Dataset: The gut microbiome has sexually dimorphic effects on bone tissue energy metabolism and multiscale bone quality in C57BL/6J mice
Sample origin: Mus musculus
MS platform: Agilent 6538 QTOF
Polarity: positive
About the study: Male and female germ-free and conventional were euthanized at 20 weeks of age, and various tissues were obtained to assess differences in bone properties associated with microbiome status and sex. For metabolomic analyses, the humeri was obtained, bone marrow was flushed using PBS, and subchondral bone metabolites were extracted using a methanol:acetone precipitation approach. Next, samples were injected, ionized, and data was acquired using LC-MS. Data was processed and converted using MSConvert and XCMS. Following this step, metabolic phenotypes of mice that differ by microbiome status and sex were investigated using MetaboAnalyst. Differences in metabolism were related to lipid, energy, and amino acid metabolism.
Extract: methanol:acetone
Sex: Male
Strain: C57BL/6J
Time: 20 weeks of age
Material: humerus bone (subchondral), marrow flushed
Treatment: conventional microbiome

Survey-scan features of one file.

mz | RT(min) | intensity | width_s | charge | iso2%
176.002 | 5.25 | 9.6e3 | 14 | - | -
837.536 | 5.28 | 7.3e3 | 23 | 1 | 24
450.237 | 5.34 | 4.5e4 | 10 | 2 | -
877.485 | 5.34 | 1.5e4 | 8 | 1 | -
458.228 | 5.34 | 1.1e4 | 8 | - | -
158.114 | 5.37 | 3.2e4 | 15 | 1 | -
120.907 | 5.39 | 9.8e3 | 105 | - | -
130.048 | 5.43 | 2.0e4 | 20 | - | -
207.010 | 5.43 | 1.1e4 | 19 | - | -
144.099 | 5.46 | 5.1e4 | 16 | 1 | -
191.038 | 5.46 | 4.0e4 | 18 | 1 | -
135.923 | 5.46 | 1.5e4 | 46 | - | -
133.928 | 5.48 | 2.4e4 | 101 | - | -
464.308 | 5.55 | 7.9e3 | 11 | - | -
156.039 | 5.57 | 3.2e4 | 16 | 1 | -
257.141 | 5.57 | 2.8e4 | 14 | - | -
118.082 | 5.59 | 7.5e5 | 15 | 1 | 1
140.066 | 5.59 | 6.7e4 | 15 | 1 | -
438.289 | 5.59 | 2.2e4 | 11 | 1 | -
921.512 | 5.59 | 9.7e3 | 8 | 1 | -
480.239 | 5.59 | 7.2e3 | 10 | 2 | -
472.754 | 5.62 | 2.0e4 | 8 | 2 | -
526.282 | 5.64 | 1.0e5 | 7 | 1 | 13
548.264 | 5.64 | 2.0e4 | 12 | - | -
528.302 | 5.64 | 1.5e4 | 12 | 1 | -
502.284 | 5.66 | 2.5e4 | 12 | 1 | -
548.272 | 5.66 | 1.9e4 | 12 | 1 | 15
480.300 | 5.71 | 2.0e4 | 11 | 1 | -
504.297 | 5.71 | 9.9e3 | 11 | - | -
482.314 | 5.73 | 3.9e4 | 12 | 1 | -
478.282 | 5.75 | 1.2e4 | 12 | 1 | -
454.283 | 5.78 | 2.4e4 | 14 | 1 | -
192.097 | 5.82 | 1.4e4 | 16 | - | -
909.534 | 5.82 | 1.2e4 | 14 | 1 | -
494.264 | 5.84 | 3.4e4 | 8 | 2 | -
627.526 | 5.84 | 1.4e4 | 12 | 1 | -
502.253 | 5.84 | 7.4e3 | 7 | 2 | -
878.557 | 5.89 | 1.9e4 | 8 | 1 | -
449.146 | 5.93 | 8.6e3 | 10 | - | -
854.558 | 5.96 | 2.0e4 | 10 | 1 | -
790.566 | 5.96 | 1.6e4 | 8 | 1 | -
834.589 | 5.98 | 9.4e4 | 8 | 1 | 21
832.571 | 5.98 | 7.9e4 | 8 | 1 | -
852.538 | 5.98 | 2.0e4 | 8 | 1 | -
856.574 | 5.98 | 1.9e4 | 10 | 1 | -
451.160 | 5.98 | 1.2e4 | 18 | - | -
830.555 | 6.00 | 1.4e5 | 10 | 1 | -
820.573 | 6.00 | 9.6e3 | 8 | - | -
818.591 | 6.00 | 7.7e3 | 8 | - | -
473.140 | 6.00 | 7.6e3 | 20 | - | -
806.556 | 6.02 | 7.1e5 | 7 | 1 | 24
828.542 | 6.02 | 1.1e5 | 8 | 1 | -
804.542 | 6.02 | 6.8e4 | 10 | 1 | -
810.591 | 6.02 | 5.1e4 | 8 | 1 | 19
792.582 | 6.02 | 1.6e4 | 12 | 1 | 81
886.502 | 6.02 | 1.4e4 | 10 | 1 | 53
844.516 | 6.02 | 9.1e3 | 8 | - | -
782.559 | 6.05 | 2.2e5 | 8 | 1 | -
516.277 | 6.05 | 3.8e4 | 8 | 2 | -
478.320 | 6.05 | 3.0e4 | 14 | 1 | -
524.265 | 6.05 | 7.9e3 | 5 | - | -
513.799 | 6.05 | 7.2e3 | 5 | - | -
768.583 | 6.07 | 2.0e4 | 8 | 1 | 58
778.526 | 6.07 | 1.5e4 | 8 | - | -
784.574 | 6.09 | 7.8e4 | 8 | 1 | -
786.592 | 6.09 | 5.9e4 | 8 | 1 | 22
780.546 | 6.12 | 4.7e4 | 10 | 1 | -
756.540 | 6.12 | 2.4e4 | 11 | 1 | -
220.059 | 6.12 | 8.5e3 | 11 | - | -
758.560 | 6.14 | 2.1e5 | 7 | 1 | -
760.572 | 6.14 | 1.3e5 | 8 | 1 | 12
732.542 | 6.16 | 4.8e4 | 8 | 1 | -
744.582 | 6.16 | 2.4e4 | 7 | 1 | -
746.596 | 6.16 | 1.7e4 | 7 | 1 | -
730.529 | 6.16 | 1.1e4 | 8 | - | -
754.523 | 6.16 | 1.1e4 | 10 | - | -
111.940 | 6.16 | 7.4e3 | 10 | - | -
138.101 | 6.18 | 8.1e4 | 74 | - | -
734.557 | 6.18 | 3.6e4 | 8 | 1 | -
220.064 | 6.18 | 8.6e3 | 41 | - | -
124.086 | 6.21 | 1.1e6 | 16 | - | -
706.534 | 6.23 | 1.2e4 | 7 | 1 | -
538.285 | 6.30 | 3.0e4 | 10 | 1 | -
538.794 | 6.30 | 1.5e4 | 8 | 2 | -
126.961 | 6.39 | 1.0e4 | 34 | - | -
111.940 | 6.43 | 9.1e3 | 26 | - | -
124.963 | 6.46 | 2.3e4 | 159 | - | -
100.953 | 6.48 | 4.2e4 | 143 | - | -
560.300 | 6.50 | 3.2e4 | 7 | 2 | -
210.013 | 6.52 | 1.1e4 | 20 | - | -
582.319 | 6.71 | 2.4e4 | 10 | 2 | -
703.569 | 6.71 | 2.1e4 | 7 | - | -
308.096 | 6.71 | 1.8e4 | 12 | - | -
221.030 | 6.73 | 7.3e3 | 8 | - | -
137.962 | 6.75 | 8.2e3 | 187 | - | -
278.074 | 6.77 | 1.8e4 | 22 | 1 | -
276.094 | 6.77 | 9.3e3 | 10 | - | -
111.943 | 6.82 | 9.2e3 | 5 | - | -
580.348 | 6.82 | 7.8e3 | 7 | - | -
131.927 | 6.84 | 3.1e4 | 120 | - | -
